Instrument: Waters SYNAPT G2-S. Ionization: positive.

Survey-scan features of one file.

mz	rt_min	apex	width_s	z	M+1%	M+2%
223.110	11.17	3.1e2	12	-	-	-
257.151	11.17	2.5e2	41	-	-	-
350.259	11.17	2.4e2	25	-	-	-
69.986	11.17	1.4e2	13	-	-	-
375.217	11.20	4.6e2	9	-	-	-
113.053	11.20	3.3e2	21	-	-	-
367.250	11.20	2.7e2	14	-	-	-
214.248	11.20	2.5e2	13	-	-	-
250.860	11.20	2.3e2	17	-	-	-
101.951	11.20	2.1e2	39	-	-	-
230.139	11.20	1.7e2	26	-	-	-
275.161	11.23	2.6e2	26	-	-	-
251.091	11.23	2.5e2	20	-	-	-
123.110	11.23	2.3e2	17	-	-	-
441.302	11.23	2.2e2	26	-	-	-
358.244	11.23	1.3e2	18	-	-	-
818.405	11.26	2.8e2	5	-	-	-
137.002	11.26	1.8e2	11	-	-	-
119.079	11.30	2.9e2	57	-	-	-
143.975	11.30	2.8e2	9	-	-	-
197.127	11.30	2.6e2	8	-	-	-
261.181	11.30	2.6e2	12	-	-	-
395.245	11.30	1.8e2	10	-	-	-
111.961	11.30	1.6e2	35	-	-	-
785.306	11.30	1.4e2	15	-	-	-
163.034	11.32	4.3e2	12	-	-	-
436.356	11.32	3.7e2	30	-	-	-
107.079	11.32	3.4e2	7	-	-	-
100.503	11.32	3.0e2	7	-	-	-
259.167	11.32	3.0e2	30	-	-	-
134.065	11.32	2.9e2	14	-	-	-
251.197	11.32	2.8e2	7	-	-	-
181.154	11.32	2.8e2	26	-	-	-
112.960	11.32	2.7e2	21	-	-	-
321.241	11.32	1.4e2	12	-	-	-
194.115	11.37	4.5e2	12	-	-	-
138.967	11.37	2.2e2	16	-	-	-
78.992	11.37	2.1e2	9	-	-	-
140.990	11.39	4.6e2	22	-	-	-
436.351	11.39	4.1e2	19	-	-	-
281.173	11.39	3.6e2	4	-	-	-
179.124	11.39	1.6e2	13	-	-	-
586.432	11.40	4.3e2	4	-	-	-
398.170	11.40	4.1e2	26	-	-	-
236.163	11.40	3.3e2	10	-	-	-
441.307	11.40	3.2e2	16	-	-	-
414.145	11.40	3.2e2	25	-	-	-
117.953	11.40	3.1e2	127	-	-	-
373.276	11.40	2.8e2	36	-	-	-
145.096	11.40	2.7e2	16	-	-	-
267.194	11.40	2.4e2	12	-	-	-
337.240	11.40	2.4e2	26	-	-	-
237.220	11.40	2.2e2	13	-	-	-
305.211	11.40	2.2e2	23	-	-	-
240.090	11.40	2.2e2	11	-	-	-
148.080	11.40	1.9e2	24	-	-	-
356.301	11.40	1.8e2	14	-	-	-
372.193	11.42	4.1e2	19	-	-	-
109.962	11.42	3.4e2	8	-	-	-
199.130	11.42	3.3e2	14	-	-	-
597.249	11.42	2.8e2	9	-	-	-
261.109	11.42	2.8e2	23	-	-	-
291.195	11.42	2.1e2	14	-	-	-
121.022	11.42	2.1e2	12	-	-	-
359.171	11.42	2.1e2	36	-	-	-
127.973	11.42	2.1e2	35	-	-	-
451.291	11.42	1.9e2	7	-	-	-
125.957	11.42	1.7e2	20	-	-	-
289.216	11.42	1.4e2	28	-	-	-
339.182	11.43	3.0e2	31	-	-	-
251.125	11.43	2.9e2	12	-	-	-
498.376	11.43	2.7e2	5	-	-	-
177.109	11.43	2.7e2	11	-	-	-
504.295	11.43	1.9e2	5	-	-	-
449.274	11.43	1.8e2	5	-	-	-
107.054	11.43	1.4e2	10	-	-	-
199.166	11.46	4.8e2	8	-	-	-
323.185	11.46	4.0e2	18	-	-	-
101.957	11.46	3.4e2	14	-	-	-
124.950	11.46	2.4e2	15	-	-	-
248.861	11.46	2.2e2	29	-	-	-
509.246	11.46	2.1e2	17	-	-	-
330.084	11.46	1.8e2	11	-	-	-
411.145	11.46	1.5e2	18	-	-	-
465.255	11.48	4.6e2	11	-	-	-
105.947	11.48	3.2e2	27	-	-	-
191.174	11.48	3.2e2	8	-	-	-
167.014	11.48	2.9e2	31	-	-	-
114.085	11.48	2.6e2	16	-	-	-
429.247	11.48	2.4e2	26	-	-	-
111.073	11.48	1.7e2	9	-	-	-
283.172	11.48	1.6e2	13	-	-	-
481.229	11.50	3.3e2	8	-	-	-
197.124	11.50	3.2e2	24	-	-	-
279.230	11.50	2.1e2	18	-	-	-
752.618	11.50	1.9e2	23	-	-	-
315.178	11.50	1.6e2	11	-	-	-
329.212	11.52	4.6e2	9	-	-	-
427.287	11.52	3.7e2	14	-	-	-
263.197	11.52	3.3e2	12	-	-	-
